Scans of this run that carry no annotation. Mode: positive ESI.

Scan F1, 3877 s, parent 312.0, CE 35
137.8	293
269.7	105
291.3	999

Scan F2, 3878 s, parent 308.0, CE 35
261.8	222
265.8	172
280.8	282
287.0	463
289.9	160
290.7	999

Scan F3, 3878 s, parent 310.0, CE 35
154.8	230
183.0	121
241.9	428
251.8	503
253.9	524
273.9	338
283.8	357
289.0	763
290.9	999
292.8	630

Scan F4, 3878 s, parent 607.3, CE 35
606.9	999

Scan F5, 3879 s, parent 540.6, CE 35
522.7	87
534.6	999

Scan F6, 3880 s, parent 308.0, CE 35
265.7	994
266.8	314
272.0	999
272.8	476
279.7	212
289.8	851

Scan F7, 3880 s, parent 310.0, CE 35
238.8	277
246.7	446
268.8	560
282.8	352
283.8	501
291.8	999

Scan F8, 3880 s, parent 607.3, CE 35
606.9	999

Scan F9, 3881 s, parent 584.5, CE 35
370.8	999
371.9	212
548.8	47
566.2	327
566.8	875
567.7	274

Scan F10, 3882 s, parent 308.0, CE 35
272.9	253
289.8	859
298.7	999

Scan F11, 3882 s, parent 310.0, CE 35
267.7	722
281.7	657
283.8	870
292.7	999
295.8	538

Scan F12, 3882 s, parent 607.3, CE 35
606.9	999

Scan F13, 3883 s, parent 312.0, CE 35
197.9	145
245.7	482
291.1	597
293.7	999
294.8	645

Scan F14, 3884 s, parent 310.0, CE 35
251.8	150
288.9	999
292.2	687
292.8	764
303.9	634

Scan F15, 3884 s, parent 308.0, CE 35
272.7	296
289.7	452
291.1	199
298.9	999

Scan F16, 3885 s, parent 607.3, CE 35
606.9	999

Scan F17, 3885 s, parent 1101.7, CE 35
486.0	72
646.9	98
647.9	225
664.9	695
665.9	999
892.1	193
893.0	236
1043.3	78
1044.0	634
1084.2	524

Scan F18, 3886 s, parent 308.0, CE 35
250.9	1
280.3	1
286.3	1
288.9	1
289.8	1
298.9	1
307.6	999

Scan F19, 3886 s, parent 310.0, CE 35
154.8	170
249.8	239
265.3	166
267.9	372
271.2	86
279.8	153
281.8	146
282.9	305
291.8	999
292.8	568

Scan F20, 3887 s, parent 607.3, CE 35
606.9	999

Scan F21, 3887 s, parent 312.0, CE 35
191.9	303
244.7	528
266.8	545
291.9	537
293.8	999
294.7	975
302.8	831

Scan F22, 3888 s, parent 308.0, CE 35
266.8	999
279.7	166
287.2	293

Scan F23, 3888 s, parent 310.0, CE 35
264.1	211
268.3	128
269.0	474
281.8	424
289.0	791
291.8	999
293.2	386
300.7	174

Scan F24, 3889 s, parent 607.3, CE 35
606.9	999

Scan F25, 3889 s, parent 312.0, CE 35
169.8	308
235.8	294
269.8	999
291.2	907
294.7	872
302.0	166

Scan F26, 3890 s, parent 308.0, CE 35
248.8	63
279.3	420
287.7	163
289.8	999
290.7	652

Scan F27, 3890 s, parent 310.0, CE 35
208.9	365
268.2	719
269.0	78
282.8	240
291.2	623
292.0	999
300.9	397

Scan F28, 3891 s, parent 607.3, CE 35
606.9	999

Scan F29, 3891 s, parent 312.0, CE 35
266.8	131
283.8	138
291.1	508
292.0	204
293.8	999
310.0	120

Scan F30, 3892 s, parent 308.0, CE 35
251.7	236
265.7	278
279.7	999
289.8	807
290.8	630

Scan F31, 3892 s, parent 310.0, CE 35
247.9	961
252.0	385
283.0	860
300.2	999

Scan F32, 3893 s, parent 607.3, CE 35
606.8	999

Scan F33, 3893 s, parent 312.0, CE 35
254.9	728
265.7	368
291.0	999
294.9	427

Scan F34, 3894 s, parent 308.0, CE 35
265.7	509
272.0	146
287.8	169
290.7	999

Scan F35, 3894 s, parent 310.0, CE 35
208.0	198
250.8	278
251.9	558
263.2	128
289.3	593
291.2	999
291.9	468
292.7	289

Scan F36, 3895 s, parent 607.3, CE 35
606.8	999

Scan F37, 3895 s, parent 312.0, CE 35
121.9	190
192.8	199
252.9	180
253.8	216
266.7	382
290.9	999
293.8	875
294.8	551

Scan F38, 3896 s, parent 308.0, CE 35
152.9	222
272.8	382
290.3	999
291.1	75

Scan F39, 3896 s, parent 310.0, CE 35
251.9	245
268.7	285
273.8	111
282.8	225
289.3	209
291.9	999
300.9	985

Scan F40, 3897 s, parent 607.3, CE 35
606.9	999

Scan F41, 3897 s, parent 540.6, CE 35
522.7	74
534.7	999

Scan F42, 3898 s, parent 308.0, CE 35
266.0	133
272.3	209
279.8	240
288.8	267
290.0	999
290.9	546
305.3	672

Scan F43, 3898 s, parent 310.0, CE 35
167.8	128
222.0	233
250.1	721
251.8	443
268.3	70
282.7	681
291.1	86
291.7	999
292.8	269
306.8	413

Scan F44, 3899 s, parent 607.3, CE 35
606.9	999

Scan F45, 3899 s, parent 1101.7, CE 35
485.8	90
646.9	102
648.0	171
664.9	654
665.9	999
892.1	145
893.0	238
1044.0	686
1084.1	552
1102.1	119

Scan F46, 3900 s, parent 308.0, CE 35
169.9	350
249.1	268
272.3	382
279.8	328
287.3	752
289.9	999
290.8	174

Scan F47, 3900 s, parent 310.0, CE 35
225.0	353
261.8	215
273.9	224
277.9	395
289.3	289
291.8	999
292.8	534

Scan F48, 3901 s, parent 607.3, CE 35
606.8	999

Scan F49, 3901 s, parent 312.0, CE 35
173.9	402
269.8	83
271.7	188
292.8	121
293.8	999
294.7	360
296.7	185

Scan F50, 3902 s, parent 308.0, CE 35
236.8	65
281.7	147
286.9	218
287.8	60
289.9	999
290.7	97

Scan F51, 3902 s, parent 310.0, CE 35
268.8	149
282.7	222
291.2	999
291.8	509
292.8	283
307.9	405

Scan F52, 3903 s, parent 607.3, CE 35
606.9	999

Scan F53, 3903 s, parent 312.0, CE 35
253.8	106
276.8	49
291.7	64
293.7	999
303.1	221

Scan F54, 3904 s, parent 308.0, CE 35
248.1	145
265.8	505
272.7	157
279.8	596
289.7	999

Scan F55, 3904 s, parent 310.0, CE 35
221.9	149
274.2	199
281.8	170
282.8	818
283.9	82
288.9	124
291.7	999
307.3	287

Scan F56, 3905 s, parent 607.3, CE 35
606.9	999

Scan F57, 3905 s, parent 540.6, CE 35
522.7	93
534.7	999

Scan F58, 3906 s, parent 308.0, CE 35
265.9	192
280.7	414
287.0	414
289.8	117
290.8	999

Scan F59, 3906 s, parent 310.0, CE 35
141.8	92
263.9	123
267.1	217
267.8	175
268.8	347
273.8	117
281.8	189
291.9	999

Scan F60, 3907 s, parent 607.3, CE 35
606.9	999

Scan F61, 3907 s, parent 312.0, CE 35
199.2	87
251.7	145
253.7	183
283.9	84
293.9	999
294.8	116
302.3	441

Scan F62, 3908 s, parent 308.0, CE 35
261.7	823
290.0	450
290.8	999

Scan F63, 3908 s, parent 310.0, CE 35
282.8	107
289.2	389
291.7	999
292.8	131

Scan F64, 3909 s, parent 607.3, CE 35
606.9	999

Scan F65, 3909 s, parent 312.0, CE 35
253.8	71
265.8	127
270.7	820
275.9	85
282.9	677
283.9	127
291.3	779
293.8	515
294.8	999

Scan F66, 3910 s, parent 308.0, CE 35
169.8	316
220.0	172
229.8	310
266.8	278
290.1	999
290.8	960

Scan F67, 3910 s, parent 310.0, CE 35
252.0	166
263.8	254
273.9	74
275.1	139
281.7	518
289.9	192
291.0	92
292.0	999
292.9	64

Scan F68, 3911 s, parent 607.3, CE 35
606.9	999

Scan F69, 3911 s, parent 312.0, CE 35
250.9	187
265.9	288
293.9	999
294.8	501

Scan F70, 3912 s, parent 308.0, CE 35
249.8	999
262.8	288
266.7	453
277.1	250
279.9	566
281.0	429

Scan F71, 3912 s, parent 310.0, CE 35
213.8	135
268.8	527
289.1	196
289.8	147
291.7	999
301.4	477

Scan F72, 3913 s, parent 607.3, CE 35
606.9	999

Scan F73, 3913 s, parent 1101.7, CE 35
484.8	86
646.9	128
647.9	176
664.9	756
665.9	999
891.9	167
893.0	255
1043.9	771
1084.1	578
1102.1	127

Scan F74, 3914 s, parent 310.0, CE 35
221.8	213
251.9	175
267.9	999
291.9	817

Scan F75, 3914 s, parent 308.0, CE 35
265.8	346
272.7	861
280.7	684
284.4	469
289.9	999
290.9	136

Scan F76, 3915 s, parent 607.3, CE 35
606.9	999

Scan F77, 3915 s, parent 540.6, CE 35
522.7	86
534.6	999

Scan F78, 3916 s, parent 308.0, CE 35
183.9	1
214.0	1
279.7	1
280.7	1
290.0	1
290.9	1
307.6	999

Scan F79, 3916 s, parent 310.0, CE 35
163.9	43
290.7	81
291.7	999
292.7	98

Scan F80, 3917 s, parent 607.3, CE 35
606.8	999

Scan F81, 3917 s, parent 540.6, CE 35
522.8	70
534.6	999

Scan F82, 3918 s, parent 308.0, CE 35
290.2	999
290.9	664

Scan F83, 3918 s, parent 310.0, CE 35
166.9	92
249.8	159
267.8	999
268.9	112
279.9	413
281.8	146
282.7	318
289.0	79

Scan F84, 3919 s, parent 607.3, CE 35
606.9	999

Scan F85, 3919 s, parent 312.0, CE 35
275.9	75
293.8	999
309.7	182

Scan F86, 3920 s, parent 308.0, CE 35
266.9	104
276.0	201
280.7	115
281.8	140
287.8	78
289.9	999

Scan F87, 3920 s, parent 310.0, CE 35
267.3	625
275.0	433
281.1	999
289.3	670

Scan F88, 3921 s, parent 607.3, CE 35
606.9	999

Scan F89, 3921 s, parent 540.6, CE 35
522.7	86
534.6	999

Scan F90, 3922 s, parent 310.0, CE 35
186.0	194
211.8	241
281.7	250
286.7	79
288.9	126
291.7	999
294.0	143

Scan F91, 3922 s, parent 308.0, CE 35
272.8	239
287.8	239
289.9	366
290.8	999

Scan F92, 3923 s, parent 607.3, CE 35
606.9	999

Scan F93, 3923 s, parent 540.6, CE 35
522.7	83
534.6	999

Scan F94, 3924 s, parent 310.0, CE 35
251.8	242
267.7	216
268.8	155
282.7	204
291.9	999

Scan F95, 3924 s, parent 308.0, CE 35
259.8	471
266.7	999
272.7	245
281.9	300
287.1	740
289.8	845

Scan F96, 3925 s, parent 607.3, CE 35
606.9	999

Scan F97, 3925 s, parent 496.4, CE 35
282.8	118
478.6	999
479.8	195

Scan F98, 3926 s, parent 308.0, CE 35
206.8	335
248.9	184
266.7	471
279.9	251
287.2	462
289.3	492
289.9	999

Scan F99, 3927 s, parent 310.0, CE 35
262.8	64
268.8	64
281.7	999
282.8	118
289.3	811

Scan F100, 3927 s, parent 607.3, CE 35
606.9	999

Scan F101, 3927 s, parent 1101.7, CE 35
485.9	92
646.9	117
647.9	236
664.9	822
665.8	999
860.0	61
892.2	123
893.0	258
1043.9	701
1084.2	528

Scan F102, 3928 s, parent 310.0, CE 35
267.8	520
291.3	123
291.9	999
306.7	112

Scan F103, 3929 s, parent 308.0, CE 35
191.8	328
211.8	131
271.0	165
272.8	282
279.7	414
289.7	999
290.8	171

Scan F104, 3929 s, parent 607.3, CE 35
606.9	999

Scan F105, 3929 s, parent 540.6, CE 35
522.6	77
534.6	999

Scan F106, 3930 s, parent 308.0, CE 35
122.9	207
266.1	999
266.7	877
272.3	162
277.8	278

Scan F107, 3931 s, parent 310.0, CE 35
169.9	87
205.8	150
207.8	157
220.2	209
221.9	43
268.3	152
291.9	544
297.7	999
308.1	337

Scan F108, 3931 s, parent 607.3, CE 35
606.9	999

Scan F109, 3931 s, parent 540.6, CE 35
522.7	84
534.6	999

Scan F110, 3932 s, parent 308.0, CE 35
271.9	45
275.2	340
279.8	356
287.2	151
289.7	999
290.9	61

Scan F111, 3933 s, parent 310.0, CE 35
182.9	384
251.8	110
267.8	887
268.8	366
281.8	999
293.7	342
300.0	172

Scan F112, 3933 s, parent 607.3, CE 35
606.9	999

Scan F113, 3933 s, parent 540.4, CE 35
326.7	47
522.7	114
534.5	999
535.7	46

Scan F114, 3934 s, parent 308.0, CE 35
272.1	999
291.0	117

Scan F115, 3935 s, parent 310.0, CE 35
192.8	92
231.8	64
268.1	999
268.9	141
280.1	83
281.9	212
291.8	256
292.8	91

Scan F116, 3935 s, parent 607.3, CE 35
606.9	999

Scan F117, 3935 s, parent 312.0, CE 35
140.9	285
194.9	164
253.9	327
294.9	999

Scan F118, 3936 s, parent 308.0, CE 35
265.2	236
276.8	999
280.9	452
290.3	884
295.8	977

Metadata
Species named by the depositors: Solanum lycopersicum
Mass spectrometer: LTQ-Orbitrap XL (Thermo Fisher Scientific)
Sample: cultivar: Micro-Tom; organism: Solanum lycopersicum; ecotype: Micro-Tom; dev stage: stage 2 fruit; tissue: fruit
Dataset: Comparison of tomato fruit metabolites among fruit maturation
